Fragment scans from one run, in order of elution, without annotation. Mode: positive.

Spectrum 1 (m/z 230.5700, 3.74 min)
217.022;3,
216.024;9,
215.021;96,
198.013;6,
197.011;73,
181.036;5,
180.003;4,
179.000;40,
163.027;8,
160.990;17,
150.061;6,
149.058;41,
145.016;3,
137.010;2,
119.000;3,
116.999;3,
106.036;9,
105.033;100,
100.989;3,
95.048;11,
77.038;9,
56.966;2

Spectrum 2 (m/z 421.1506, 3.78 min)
421.154;14,
419.245;3,
419.212;3,
285.063;5,
270.102;2,
267.054;3,
265.099;3,
248.087;12,
247.083;100,
247.029;2,
233.073;3,
231.091;2,
230.075;4,
229.073;51,
217.076;3,
215.018;5,
212.066;2,
211.095;9,
211.063;15,
197.011;6,
181.046;3,
180.986;3,
150.061;5,
149.058;46,
105.033;17

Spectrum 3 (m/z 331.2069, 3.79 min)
331.207;100,
329.192;8,
301.102;1,
285.064;1,
256.114;2,
255.111;14,
247.085;1,
241.092;1,
240.083;2,
238.087;1,
230.067;2,
227.116;3,
227.079;2,
215.020;4,
212.103;1,
197.010;2,
195.100;1,
150.062;6,
149.058;58,
106.036;2,
105.033;22

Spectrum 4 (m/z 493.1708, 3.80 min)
320.107;5,
319.103;31,
303.106;2,
303.028;6,
302.097;13,
301.094;100,
285.063;10,
284.087;4,
283.145;3,
283.084;17,
281.167;3,
281.132;3,
275.113;3,
273.098;2,
267.121;4,
267.054;6,
257.104;4,
251.158;3,
233.074;3,
215.022;4,
197.010;3,
181.045;2,
151.037;6,
149.059;3

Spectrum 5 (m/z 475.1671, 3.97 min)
475.165;5,
300.139;23,
299.138;100,
285.064;4,
283.097;4,
277.140;4,
277.096;8,
271.138;5,
267.155;7,
266.140;6,
265.139;12,
264.124;3,
263.119;8,
262.111;5,
261.151;3,
261.109;6,
259.084;3,
251.137;4,
249.144;18,
241.141;4,
240.125;3,
237.106;8,
235.094;4,
233.075;23,
215.020;4,
149.060;6,
116.053;4,
105.033;5

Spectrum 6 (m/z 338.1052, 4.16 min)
338.107;100,
336.184;74,
335.179;46,
283.081;29,
267.054;23,
247.046;20,
215.022;33,
197.011;70,
163.072;29,
149.057;60,
137.063;34,
135.078;32,
107.084;32,
105.033;48

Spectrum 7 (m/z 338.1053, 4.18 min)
338.101;100,
336.178;73,
285.064;50,
267.050;44,
215.017;46,
197.012;35,
178.998;42,
149.055;32,
149.011;31,
125.059;23,
105.034;73,
95.048;24

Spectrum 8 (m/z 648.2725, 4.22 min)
648.271;100,
630.259;2,
621.280;4,
620.279;9,
603.269;2,
602.269;4,
578.239;2,
577.237;7,
576.282;4,
549.238;5,
505.249;2,
493.201;2,
423.168;2,
422.166;5,
401.185;3,
395.175;8,
394.172;33,
383.168;4,
376.163;4,
338.105;10,
337.102;77,
335.183;2,
335.146;2,
327.096;3,
310.087;2,
309.085;11,
304.108;2,
303.110;19,
291.074;2,
265.093;2,
247.082;2,
227.112;9,
156.075;13,
149.057;3,
133.083;2,
110.071;3

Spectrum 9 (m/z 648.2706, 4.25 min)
648.272;16,
422.163;2,
394.174;5,
365.132;4,
338.106;13,
337.102;100,
337.027;2,
336.186;2,
335.180;12,
309.083;3,
305.099;2,
303.109;6,
156.076;3,
149.057;5

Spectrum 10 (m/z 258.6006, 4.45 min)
216.024;7,
215.021;54,
198.012;6,
197.011;37,
191.055;3,
179.000;24,
164.077;3,
163.074;41,
160.989;10,
151.024;3,
149.012;2,
133.016;4,
115.007;2,
106.036;9,
105.033;100,
95.050;3,
77.038;3

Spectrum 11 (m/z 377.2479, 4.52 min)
314.096;2,
313.093;21,
295.082;17,
267.108;3,
260.098;2,
259.100;6,
258.099;100,
255.050;2,
249.099;3,
217.140;3,
215.020;24,
209.068;5,
197.010;16,
191.056;5,
179.000;9,
163.074;3,
160.989;4,
149.058;4,
105.032;22

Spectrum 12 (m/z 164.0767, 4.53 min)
106.037;7,
105.033;100,
95.048;29,
77.038;21

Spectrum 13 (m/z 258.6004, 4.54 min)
233.030;6,
229.036;6,
219.014;2,
216.025;9,
215.020;90,
211.025;6,
209.066;3,
198.014;5,
197.010;63,
193.015;4,
191.057;4,
180.003;3,
178.999;38,
164.077;4,
163.073;31,
160.989;17,
151.025;4,
133.015;3,
131.000;3,
117.000;3,
112.989;3,
106.035;10,
105.032;100,
95.048;6,
77.038;5

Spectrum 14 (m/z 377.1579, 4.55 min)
314.096;3,
313.092;24,
296.085;3,
295.083;17,
277.071;2,
267.110;2,
260.095;2,
259.102;6,
258.099;100,
255.051;2,
249.098;3,
216.023;2,
215.020;35,
209.067;7,
197.010;20,
191.057;5,
178.999;12,
163.073;4,
160.989;5,
106.035;2,
105.032;31

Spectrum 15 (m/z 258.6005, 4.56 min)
238.040;2,
233.031;6,
229.037;4,
216.022;8,
215.020;90,
211.025;7,
209.065;2,
198.013;4,
197.010;62,
193.014;3,
191.056;4,
183.031;2,
180.003;3,
178.999;36,
175.004;2,
164.077;4,
163.074;33,
160.990;15,
151.026;4,
149.011;2,
133.016;3,
131.000;3,
116.999;3,
115.006;2,
112.989;4,
106.036;9,
105.032;100,
95.047;6,
77.037;3

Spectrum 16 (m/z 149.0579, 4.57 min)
149.056;19,
106.040;6,
105.034;100,
95.048;30,
77.038;29

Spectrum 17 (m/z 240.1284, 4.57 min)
164.077;3,
163.073;23,
106.036;10,
105.032;100,
95.047;6,
77.038;3

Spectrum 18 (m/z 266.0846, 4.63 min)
254.014;4,
253.013;28,
234.999;7,
230.990;11,
227.030;3,
215.019;5,
213.986;6,
212.981;38,
211.983;3,
209.025;28,
207.031;11,
207.007;5,
205.012;6,
200.983;9,
197.012;6,
194.973;11,
191.011;12,
187.001;4,
170.992;6,
169.995;6,
168.993;52,
166.993;5,
163.073;5,
154.978;3,
151.986;9,
150.982;100,
148.987;12,
146.972;6,
134.989;4,
132.974;6,
130.978;6,
106.034;3,
105.032;63,
95.046;8,
81.033;4,
77.037;4

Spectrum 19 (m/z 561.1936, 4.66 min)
516.198;2,
515.190;8,
457.175;2,
399.105;4,
353.229;2,
343.101;3,
342.092;9,
341.087;75,
325.165;3,
324.080;17,
323.184;8,
323.136;3,
323.076;100,
321.164;7,
314.095;7,
313.092;69,
296.089;6,
295.081;45,
278.075;2,
277.072;12,
262.110;6,
261.107;15,
255.052;6,
237.043;5,
233.033;3,
216.024;4,
215.020;40,
198.014;2,
197.010;27,
179.000;7,
163.071;2,
160.988;8,
143.086;2

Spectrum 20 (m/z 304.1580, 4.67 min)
295.081;8,
287.110;65,
277.074;11,
273.102;9,
271.116;6,
270.104;10,
269.103;58,
259.113;8,
253.109;11,
251.092;12,
247.083;38,
243.089;12,
233.029;8,
231.088;24,
229.070;16,
217.070;9,
216.024;9,
215.021;100,
214.983;7,
213.082;6,
209.068;10,
207.054;13,
203.060;7,
198.016;7,
197.011;97,
191.054;15,
179.000;40,
173.046;10,
160.991;18,
157.048;8,
151.027;8,
149.058;10,
133.016;8,
106.033;7,
105.032;34,
83.084;8

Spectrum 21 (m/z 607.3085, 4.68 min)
607.307;8,
410.216;3,
389.209;4,
388.205;20,
387.201;100,
370.193;7,
369.191;43,
367.209;4,
367.135;6,
366.137;8,
365.129;4,
352.180;2,
351.179;8,
287.114;9,
269.103;7,
262.111;2,
261.107;6,
247.081;4,
229.069;2

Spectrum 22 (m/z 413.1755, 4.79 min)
411.227;3,
351.136;3,
296.096;3,
285.064;2,
247.119;4,
235.130;5,
215.022;7,
207.099;3,
197.008;3,
193.082;3,
175.109;15,
159.064;4,
150.061;12,
149.058;100,
147.115;3,
145.098;3,
133.100;6,
131.082;3,
129.069;4,
125.095;3,
119.083;2,
117.069;6,
115.037;4,
113.058;5,
105.032;14

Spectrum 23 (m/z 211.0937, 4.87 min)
153.066;5,
152.060;11,
150.061;7,
149.058;45,
106.036;5,
105.032;100,
95.048;9,
77.037;7

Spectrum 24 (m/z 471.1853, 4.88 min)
471.184;91,
453.180;2,
415.156;4,
320.109;3,
319.103;38,
302.097;9,
301.093;77,
284.087;3,
283.083;13,
281.087;9,
265.078;2,
264.080;7,
263.077;100,
262.110;11,
261.107;76,
259.089;10,
246.074;7,
245.133;6,
245.066;68,
241.074;3,
235.130;4,
234.080;4,
233.076;21,
228.061;3,
227.126;9,
227.058;22,
209.045;4,
189.109;3,
158.152;4,
139.107;2,
133.099;2,
131.084;3,
126.095;2,
125.095;6,
123.081;2,
97.101;3

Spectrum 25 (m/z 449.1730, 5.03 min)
449.173;100,
447.271;3,
447.228;6,
447.194;2,
433.250;1,
351.204;2,
334.095;1,
333.092;5,
327.147;1,
290.198;1,
285.066;2,
249.142;1,
247.081;3,
239.056;2,
233.077;1,
229.068;2,
228.126;1,
227.122;1,
215.018;2,
209.080;1,
197.010;4,
193.116;2,
191.102;2,
177.093;1,
163.074;2,
151.074;1,
149.060;2,
139.072;1,
131.084;3,
123.115;2,
121.062;1,
105.032;2,
95.085;1

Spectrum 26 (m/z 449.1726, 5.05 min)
449.173;100,
447.232;3,
431.229;1,
429.300;1,
429.237;1,
411.239;1,
357.187;1,
351.181;1,
334.094;4,
333.091;20,
327.136;1,
285.061;1,
259.150;2,
257.098;1,
245.137;4,
241.139;3,
233.074;3,
227.128;3,
215.018;1,
203.124;2,
197.007;2,
189.107;1,
185.115;1,
171.103;1,
149.091;1,
149.057;2,
139.109;2,
131.084;1,
126.098;1,
125.094;2,
121.099;1,
109.098;1,
107.084;2,
105.033;2,
97.099;2,
81.070;1

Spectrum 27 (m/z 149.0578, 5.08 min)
149.058;17,
106.038;6,
105.033;100,
95.048;29,
78.043;3,
77.036;12

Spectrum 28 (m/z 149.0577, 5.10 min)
149.058;14,
106.035;8,
105.032;100,
96.050;4,
95.048;23,
78.041;3,
77.037;15

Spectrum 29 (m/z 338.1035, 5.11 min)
338.104;24,
261.096;6,
220.130;10,
215.019;21,
197.008;7,
181.057;10,
179.142;8,
179.000;6,
161.131;14,
153.088;7,
151.108;8,
149.060;7,
149.015;9,
144.098;13,
137.130;9,
123.078;12,
105.031;11,
95.082;11,
85.027;100

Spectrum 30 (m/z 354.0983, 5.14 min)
354.100;100,
352.213;16,
351.212;13,
247.126;9,
215.019;14,
197.012;14,
165.053;12,
149.060;17,
135.077;12,
121.026;25,
105.068;9,
105.032;27

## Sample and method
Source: Homo sapiens
Mass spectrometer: maXis
Preparation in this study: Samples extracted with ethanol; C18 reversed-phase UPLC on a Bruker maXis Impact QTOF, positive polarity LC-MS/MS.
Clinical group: healthy late preterm infant
Method: C18 RP-UPLC maXis Impact positive mode
Material: feces
